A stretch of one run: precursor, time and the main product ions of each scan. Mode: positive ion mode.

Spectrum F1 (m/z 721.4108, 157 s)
low abundance:
159.1209,173.0806,217.1067,111.0443,477.2321
less abundant:
114.0915,721.4105,155.0701
abundant:
158.1174

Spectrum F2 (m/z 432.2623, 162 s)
low abundance:
111.0442,147.0471,389.1802,191.0732,83.0496,135.0471,179.0732,156.0735,95.0163,129.0546,114.0915,127.0753,104.0790
less abundant:
173.0807,217.1068,147.1014
abundant:
155.0701,103.0756

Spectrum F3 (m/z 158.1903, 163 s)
low abundance:
106.9922,125.9611,124.0463,113.9638,90.9482,119.0017,91.0233,83.0497,88.9689,131.9742,137.0120,111.0445,111.0386,107.9507,83.0861,104.0309,102.0334,108.9585,133.0515,111.0806,114.0914,113.0361,100.0285,114.9717,115.0410,128.0486,149.0711
less abundant:
125.0026,128.9508,146.9612,137.0540,135.9453,153.9557,146.0592,97.0080
abundant:
158.1902

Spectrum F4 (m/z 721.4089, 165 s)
low abundance:
173.0807,159.1209,217.1069,477.2315
less abundant:
114.0916,721.4105,155.0702
abundant:
158.1175

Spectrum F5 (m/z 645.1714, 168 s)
low abundance:
114.0915,155.0701,119.0016,145.0168,192.0259
less abundant:
158.1174,366.0685,181.0381,383.0756,209.0331
abundant:
365.0652,191.0225,163.0276

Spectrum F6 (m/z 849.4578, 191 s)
low abundance:
173.0807,159.1208,217.1068,111.0442
less abundant:
114.0915,155.0701,849.4582
abundant:
158.1174

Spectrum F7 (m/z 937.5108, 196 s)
low abundance:
173.0806,159.1208,217.1067,111.0442
less abundant:
114.0915,155.0701,937.5100
abundant:
158.1174

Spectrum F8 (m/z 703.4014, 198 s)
low abundance:
159.1211,459.2221
less abundant:
114.0916,703.4000,155.0702
abundant:
158.1175

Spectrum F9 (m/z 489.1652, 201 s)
low abundance:
291.0746,252.0831,255.0534,181.0381,362.1201,158.1174,274.0674,114.0915,207.0539,317.0897,155.0700
less abundant:
273.0641,361.1164,163.0276
abundant:
251.0798,489.1643

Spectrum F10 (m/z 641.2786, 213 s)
low abundance:
520.1970,493.2150,345.1515,155.0722,494.2178,337.1328,293.1368,173.0833,114.0928,217.1099,111.0457,193.1001,149.0728,521.2114
less abundant:
519.1945
abundant:
641.2787

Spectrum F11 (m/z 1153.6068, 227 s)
low abundance:
159.1208,173.0807,1153.6086,111.0443,217.1068
less abundant:
114.0915,155.0701
abundant:
158.1174

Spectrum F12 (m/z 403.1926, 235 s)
low abundance:
156.0735,83.0497,129.0547,127.0754,132.0550,103.0757
less abundant:
187.0963,111.0443
abundant:
155.0701

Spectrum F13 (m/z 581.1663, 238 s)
low abundance:
362.1197,252.0832,255.0533,173.0807,111.0441,181.0381,217.1068,317.0902,193.0968,291.0745
less abundant:
273.0640,155.0700,163.0275,581.1638,259.1072
abundant:
251.0797,361.1163

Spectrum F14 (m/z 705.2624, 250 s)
low abundance:
103.0757,155.0700,252.0834,362.1203,489.1643,255.0531,114.0917,317.0905,274.0672,471.1537,181.0383,289.2117,147.1018
less abundant:
361.1166,163.0277,291.0748,158.1174
abundant:
251.0799,705.2635,273.0642

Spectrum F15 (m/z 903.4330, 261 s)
low abundance:
649.3058,213.1020,261.1329,156.0735,581.2698,83.0496,175.0866,175.0502,129.0547,389.1801,434.2097,303.1333,215.1177,260.1108,218.1101
less abundant:
217.1068,173.0807,259.1073,193.0970,433.2064,149.0709,365.1702,111.0443
abundant:
155.0701

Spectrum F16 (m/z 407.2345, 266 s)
low abundance:
390.1833,174.0839,156.0734,129.0546,83.0496,218.1101,101.0600,345.1537,199.0959
less abundant:
389.1799,129.0910,111.0442,261.1328
abundant:
173.0807,155.0701,217.1067

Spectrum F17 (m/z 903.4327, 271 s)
low abundance:
261.1328,213.1019,156.0734,649.3053,231.1124,83.0496,303.1331,260.1105,175.0864,175.0501,581.2697,434.2094,389.1799,129.0546,215.1176
less abundant:
217.1067,259.1072,173.0806,193.0969,111.0442,433.2062,149.0708,365.1700
abundant:
155.0700

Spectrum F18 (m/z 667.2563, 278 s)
low abundance:
155.0700,217.1067,173.0806,225.0426,103.0756,219.0760,200.2371,433.2050,493.2146,111.0442,519.1934,389.1799,147.1013,261.1330,89.0601,501.1846,345.1521,83.0504,623.2656,520.2002,405.1614,494.2171,431.1403,227.0215,133.0856,195.0500,113.0599,475.2082,156.0756,129.0559,649.3177
abundant:
667.2576

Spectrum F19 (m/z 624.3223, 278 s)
low abundance:
111.0442,329.1588,261.1329,175.0965,434.2091,114.0631,156.0734,389.1801,147.1014,89.0601,226.0429,129.0547
less abundant:
433.2062,217.1067,225.0425,173.0807,103.0756
abundant:
113.0599,155.0701

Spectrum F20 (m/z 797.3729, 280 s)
low abundance:
797.3689,193.0970,156.0735,303.1334,231.1125,361.1164,251.0799,433.2065,149.0708,475.2058,213.1018,365.1700,83.0496,241.0970,174.0842,260.1107,129.0547,389.1806,175.0499,175.0868,218.1102,285.1229,434.2097
less abundant:
259.1074,173.0807,217.1068,111.0442
abundant:
155.0701

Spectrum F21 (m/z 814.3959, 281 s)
low abundance:
156.0735,193.0970,303.1330,433.2059,103.0757,231.1126,475.2065,149.0708,434.2100,218.1100,227.0218,365.1701,260.1110,389.1799,174.0843,129.0547,83.0496,241.0966,259.0490,175.0507,213.1019,261.1333,649.3052,175.0871,241.0375,101.0612
less abundant:
259.1073,173.0807,217.1068,797.3694,111.0443,798.3731
abundant:
155.0701

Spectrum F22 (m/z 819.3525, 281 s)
low abundance:
173.0807,217.1068,111.0443,140.0682,219.0769,389.1800,703.3124,433.2072,129.0562,83.0504,127.0767,261.1371,259.0790,775.3712
less abundant:
155.0701
abundant:
819.3511

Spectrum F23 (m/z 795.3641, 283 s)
low abundance:
389.1801,259.1074,156.0735,129.0546,83.0496,649.3052,434.2091,218.1102,174.0841,261.1331
less abundant:
217.1068,433.2062,111.0442
abundant:
155.0701,173.0807

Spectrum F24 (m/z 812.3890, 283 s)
low abundance:
797.3669,259.1072,649.3060,156.0735,434.2096,129.0545,218.1101,345.1542,174.0840,261.1330,130.1591,83.0496,605.2802,390.1829,561.2531
less abundant:
433.2062,111.0442,389.1797
abundant:
155.0701,173.0807,217.1068

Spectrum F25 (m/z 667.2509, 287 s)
low abundance:
433.2066,103.0756,435.1740,281.1130,129.0547,325.1392,83.0496,89.0601,237.0869,263.1021,199.0962
less abundant:
217.1068,173.0807,389.1800,111.0442,261.1328
abundant:
667.2578,155.0701,219.0762

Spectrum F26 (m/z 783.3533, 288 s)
low abundance:
783.3547,229.1070,213.1019,433.2061,83.0496,618.2835,231.1125,402.1837,101.0601,260.1102,147.0650,156.0756,765.3401,175.0500,303.1331,549.2429,635.2910,215.1179,99.0444,333.1442,389.1810,218.1104,174.0841,241.1007
less abundant:
111.0442,217.1068,259.1074,401.1801,129.0546,185.0806,617.2795,149.0708,193.0971,365.1699
abundant:
155.0701,173.0807

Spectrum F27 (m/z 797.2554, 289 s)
low abundance:
217.1069,433.2063,173.0807,163.0277,252.0831,317.0903,472.1567,111.0442,291.0748,255.0534,577.2159
less abundant:
155.0701,471.1533,273.0641,87.0445,362.1201
abundant:
361.1165,251.0799

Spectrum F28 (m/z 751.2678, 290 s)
low abundance:
155.0700,361.1166,251.0839,103.0767,217.1105,111.0456,173.0831,273.0681,89.0608,471.1625,149.0723,158.1187,219.0785,251.1064,433.2133,427.1314,251.1006,376.1357,291.0769,114.0922,233.0943,496.8561
abundant:
751.2666

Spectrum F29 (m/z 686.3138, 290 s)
low abundance:
281.1129,220.0797,325.1386,670.2881,435.1747,477.2321,156.0735,237.0868,218.1103,390.1832,391.1471,83.0496,263.1019,89.0601,651.2756,103.0756,129.0547,193.0972,434.2126
less abundant:
173.0807,389.1798,669.2861,261.1328,433.2064,111.0443
abundant:
155.0701,219.0762,217.1068

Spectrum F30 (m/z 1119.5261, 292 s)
low abundance:
365.1701,149.0709,213.1021,261.1330,156.0736,649.3064,83.0497,389.1799,175.0868,129.0546,175.0503,581.2701,303.1333,434.2100
less abundant:
217.1069,173.0808,259.1074,193.0970,111.0443,433.2065
abundant:
155.0701

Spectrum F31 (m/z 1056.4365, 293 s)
low abundance:
377.1429,251.0844,273.0652
less abundant:
155.0702
abundant:
376.1329

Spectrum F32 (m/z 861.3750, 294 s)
low abundance:
213.1019,175.0865,175.0502,323.1131,156.0735,107.0705,581.2694,261.1332,861.3741,231.1126,241.0966,83.0496,281.1129,303.1334,220.0793,366.1733,260.1105,215.1177,391.1474,89.0601,255.1332,129.0546,218.1101
less abundant:
219.0761,149.0708,217.1068,259.1073,193.0970,173.0807,365.1701,111.0442,433.2062
abundant:
155.0701

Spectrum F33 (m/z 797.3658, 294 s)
low abundance:
797.3690,149.0709,260.1107,365.1702,156.0735,213.1020,175.0501,241.0968,433.2065,475.2062,83.0496,129.0546,519.2333,285.1227,261.1335,215.1179,347.1599,175.0870
less abundant:
173.0808,111.0443,217.1069,193.0971,231.1125,303.1335
abundant:
155.0701,259.1074

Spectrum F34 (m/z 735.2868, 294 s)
low abundance:
88.0762,111.0443,251.0800,650.3090,433.2059,149.0709,83.0496,261.1329,605.2791,129.0547,89.0601,389.1801
less abundant:
173.0807,217.1068,735.2886,649.3055
abundant:
155.0701

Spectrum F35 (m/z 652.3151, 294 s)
low abundance:
652.3145,174.0840,219.1120,83.0496,112.0476,175.0861,127.0754,607.2854
less abundant:
156.0735,217.1068,173.0807,157.0751,111.0443,218.1102
abundant:
155.0701

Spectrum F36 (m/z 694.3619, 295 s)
low abundance:
111.0443,156.0737,694.3550,83.0497,650.3096,389.1805,605.2808,261.1331,127.0755,433.2067
less abundant:
649.3059,217.1069,173.0808
abundant:
155.0702

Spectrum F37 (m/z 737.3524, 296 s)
low abundance:
156.0734,83.0496,89.0601,433.2061,261.1328,129.0546,389.1799,127.0753
less abundant:
173.0806,217.1067,111.0442
abundant:
155.0700

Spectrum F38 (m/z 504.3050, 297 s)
low abundance:
207.0865,251.1125,181.0708,147.0470,104.0789,191.0731
less abundant:
147.1014
abundant:
103.0756

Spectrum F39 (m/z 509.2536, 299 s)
low abundance:
301.1617,155.0702,217.1070,208.1014,173.0808,103.0757,257.1354,111.0445,89.0609,302.1700
abundant:
509.2568

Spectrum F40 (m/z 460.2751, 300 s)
low abundance:
181.0710,147.0471,104.0790,135.0470,251.1123,89.0601
less abundant:
147.1014,207.0865
abundant:
103.0757

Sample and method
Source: Homo sapiens
Instrument: Q Exactive
Preparation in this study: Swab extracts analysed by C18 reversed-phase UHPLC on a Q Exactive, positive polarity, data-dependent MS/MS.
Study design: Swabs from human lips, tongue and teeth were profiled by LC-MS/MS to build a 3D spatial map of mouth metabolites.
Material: mouth swab
Method: C18 RP-UHPLC, Q Exactive, positive mode
Title: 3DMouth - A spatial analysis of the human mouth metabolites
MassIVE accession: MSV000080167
